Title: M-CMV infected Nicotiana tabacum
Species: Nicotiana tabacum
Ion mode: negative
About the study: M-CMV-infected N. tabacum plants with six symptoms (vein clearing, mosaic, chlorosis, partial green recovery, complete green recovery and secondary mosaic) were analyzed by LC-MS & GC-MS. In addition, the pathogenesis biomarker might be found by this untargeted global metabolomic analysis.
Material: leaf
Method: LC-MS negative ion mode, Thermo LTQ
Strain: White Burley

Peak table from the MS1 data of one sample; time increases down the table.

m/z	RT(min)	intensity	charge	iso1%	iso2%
106.2	2.44	1.6e3	-	-	-
231.0	2.44	8.7e2	-	-	-
258.9	2.44	7.9e2	-	-	-
486.3	2.45	1.6e3	1	48	-
314.1	2.45	7.9e2	-	-	-
307.1	2.45	7.6e2	-	-	-
436.1	2.46	3.0e3	1	31	-
156.4	2.46	1.6e3	-	-	-
409.1	2.46	1.2e3	-	-	-
363.2	2.46	8.5e2	-	-	-
433.3	2.46	8.0e2	-	-	-
301.2	2.46	7.8e2	-	-	-
236.2	2.46	6.8e2	-	-	-
298.1	2.47	2.0e3	-	-	-
403.1	2.47	8.3e2	-	-	-
537.3	2.47	6.9e2	-	-	-
204.2	2.48	1.2e3	-	-	-
306.3	2.48	1.1e3	-	-	-
319.6	2.48	8.8e2	-	-	-
451.0	2.48	8.0e2	-	-	-
509.3	2.48	7.4e2	-	-	-
490.2	2.48	7.2e2	-	-	-
393.2	2.48	7.0e2	-	-	-
538.4	2.48	7.0e2	-	-	-
251.2	2.48	6.8e2	-	-	-
515.0	2.48	2.1e3	-	-	-
235.0	2.48	1.4e3	-	-	-
533.1	2.48	1.2e3	-	-	-
610.5	2.48	1.0e3	-	-	-
453.1	2.49	3.1e3	-	-	-
254.5	2.49	3.0e3	-	-	-
265.1	2.49	9.7e2	-	-	-
258.5	2.49	9.5e2	-	-	-
397.2	2.49	8.4e2	-	-	-
584.7	2.49	7.5e2	1	48	-
327.1	2.49	6.6e2	-	-	-
349.2	2.50	3.9e3	-	-	-
323.1	2.50	2.0e3	1	32	-
350.5	2.50	1.7e3	-	-	-
372.4	2.50	7.6e2	-	-	-
665.9	2.50	7.1e2	-	-	-
417.4	2.51	2.8e3	1	33	-
416.2	2.51	8.9e2	-	-	-
275.0	2.51	8.8e2	-	-	-
282.3	2.51	8.1e2	-	-	-
429.4	2.51	8.0e2	-	-	-
573.6	2.51	7.8e2	-	-	-
430.0	2.52	2.5e3	1	40	24
288.9	2.52	1.5e3	-	-	-
416.5	2.52	8.3e2	-	-	-
294.1	2.52	7.8e2	-	-	-
521.1	2.52	1.7e3	1	51	-
608.4	2.52	9.2e2	-	-	-
267.1	2.52	8.9e2	-	-	-
560.4	2.52	7.0e2	-	-	-
353.0	2.53	1.8e3	-	-	-
423.3	2.53	1.8e3	-	-	-
322.1	2.53	9.2e2	-	-	-
245.1	2.54	4.9e3	1	19	-
356.2	2.54	1.6e3	-	-	-
465.2	2.54	6.9e2	-	-	-
279.1	2.55	1.2e3	-	-	-
229.0	2.56	1.2e3	-	-	-
244.5	2.56	1.0e3	-	-	-
366.3	2.56	8.9e2	-	-	-
367.2	2.57	1.9e3	-	-	-
250.9	2.57	1.5e3	-	-	-
433.2	2.57	1.4e3	1	43	-
390.1	2.57	8.8e2	-	-	-
98.1	2.57	2.5e3	-	-	-
365.3	2.57	1.5e3	-	-	-
361.2	2.57	1.4e3	-	-	-
397.1	2.57	1.2e3	-	-	-
350.1	2.57	1.1e3	-	-	-
426.2	2.57	6.8e2	-	-	-
714.4	2.58	2.3e3	-	-	-
357.3	2.58	9.7e2	-	-	-
372.8	2.58	8.6e2	-	-	-
320.6	2.58	6.9e2	-	-	-
219.1	2.59	2.0e3	-	-	-
499.3	2.59	1.4e3	1	47	-
261.0	2.59	1.4e3	-	-	-
713.6	2.59	1.1e3	-	-	-
271.2	2.59	9.8e2	-	-	-
228.3	2.60	1.4e3	-	-	-
247.1	2.60	1.2e3	-	-	-
419.2	2.60	8.0e2	-	-	-
405.1	2.61	1.4e3	-	-	-
233.0	2.61	1.0e3	-	-	-
315.1	2.61	8.9e2	-	-	-
403.2	2.61	1.3e3	-	-	-
215.1	2.62	2.1e3	-	-	-
364.3	2.62	7.4e2	-	-	-
553.2	2.63	1.0e3	-	-	-
554.4	2.63	7.3e2	-	-	-
342.1	2.64	4.5e3	1	23	-
371.1	2.64	3.5e3	-	-	-
351.2	2.64	1.7e3	1	33	-
372.2	2.64	1.6e3	-	-	-
265.1	2.64	1.5e3	-	-	-
518.4	2.64	1.1e3	-	-	-
317.4	2.64	9.3e2	-	-	-
277.1	2.64	8.5e2	-	-	-
406.1	2.64	6.9e2	-	-	-
351.0	2.65	1.8e3	1	32	-
354.8	2.66	2.7e3	-	-	-
310.9	2.66	1.2e3	-	-	-
463.3	2.66	1.2e3	1	50	-
526.2	2.66	1.8e3	-	-	-
523.2	2.66	1.2e3	-	-	-
435.4	2.66	8.6e2	-	-	-
370.2	2.66	7.0e2	-	-	-
301.1	2.67	7.4e2	-	-	-
365.2	2.68	1.6e3	-	-	-
467.4	2.69	1.9e3	-	-	-
481.2	2.69	1.7e3	1	36	-
341.1	2.69	1.2e3	-	-	-
228.9	2.70	2.7e3	-	-	-
431.2	2.70	1.8e3	1	28	-
417.3	2.70	1.6e3	-	-	-
359.1	2.70	9.3e2	-	-	-
357.1	2.70	9.1e2	-	-	-
324.2	2.70	7.7e2	-	-	-
407.1	2.70	1.8e3	1	26	-
236.2	2.70	1.5e3	-	-	-
465.3	2.70	9.6e2	-	-	-
516.9	2.70	8.3e2	-	-	-
609.3	2.70	7.3e2	-	-	-
235.1	2.71	4.2e3	-	-	-
304.9	2.71	2.0e3	1	23	-
86.2	2.71	1.2e3	-	-	-
619.1	2.71	1.1e3	1	37	-
226.2	2.71	8.3e2	-	-	-
415.1	2.72	3.1e3	1	28	-
271.2	2.72	1.7e3	-	-	-
305.1	2.72	1.4e3	1	32	-
639.2	2.72	9.4e2	-	-	-
475.3	2.72	7.2e2	-	-	-
132.2	2.73	4.8e3	-	-	-
261.2	2.73	3.5e3	1	12	-
250.9	2.73	1.3e3	-	-	-
278.7	2.73	8.4e2	-	-	-
754.4	2.73	7.8e2	-	-	-
280.0	2.74	9.5e2	-	-	-
345.3	2.74	8.6e2	-	-	-
451.0	2.74	8.4e2	-	-	-
449.2	2.74	7.9e2	-	-	-
174.1	2.74	7.3e2	-	-	-
366.2	2.74	7.1e2	-	-	-
239.0	2.74	1.2e3	-	-	-
316.3	2.74	1.1e3	-	-	-
855.4	2.74	7.4e2	-	-	-
318.6	2.75	3.8e3	-	-	-
273.1	2.75	9.2e2	-	-	-
366.9	2.75	7.3e2	-	-	-
443.1	2.75	6.8e2	-	-	-
175.0	2.76	2.7e3	-	-	-
236.8	2.76	2.0e3	-	-	-
769.4	2.76	1.1e3	-	-	-
350.2	2.76	1.1e3	-	-	-
757.6	2.76	9.2e2	-	-	-
427.1	2.76	6.7e2	-	-	-
351.2	2.77	1.8e3	-	-	-
378.2	2.77	7.1e2	-	-	-
683.1	2.78	5.8e3	1	34	-
347.1	2.78	2.0e3	1	30	-
428.4	2.78	8.6e2	-	-	-
367.2	2.79	1.3e3	-	-	-
303.1	2.79	8.7e2	-	-	-
670.4	2.79	7.2e2	-	-	-
494.2	2.79	3.0e3	1	47	-
586.2	2.79	9.4e2	-	-	-
441.2	2.79	8.9e2	-	-	-
405.2	2.79	7.4e2	-	-	-
176.2	2.80	1.1e3	-	-	-
549.3	2.80	1.0e3	-	-	-
387.5	2.80	9.2e2	-	-	-
550.3	2.80	8.5e2	1	33	-
615.1	2.80	7.6e2	-	-	-
433.2	2.80	6.8e2	-	-	-
460.4	2.81	8.1e2	-	-	-
462.6	2.81	7.5e2	-	-	-
697.0	2.82	4.7e3	-	-	-
250.4	2.82	1.8e3	-	-	-
178.2	2.82	1.4e3	-	-	-
362.2	2.82	1.1e3	-	-	-
315.1	2.82	9.0e2	-	-	-
278.6	2.82	7.5e2	-	-	-
266.6	2.82	7.2e2	-	-	-
271.2	2.83	1.3e3	-	-	-
217.0	2.83	8.4e2	-	-	-
515.0	2.83	7.3e2	-	-	-
453.3	2.84	1.6e3	1	27	-
536.7	2.84	1.4e3	-	-	-
319.5	2.84	1.1e3	-	-	-
242.2	2.84	1.1e3	-	-	-
251.3	2.84	7.8e2	-	-	-
262.4	2.84	7.4e2	-	-	-
364.3	2.84	7.4e2	-	-	-
627.0	2.84	6.9e2	-	-	-
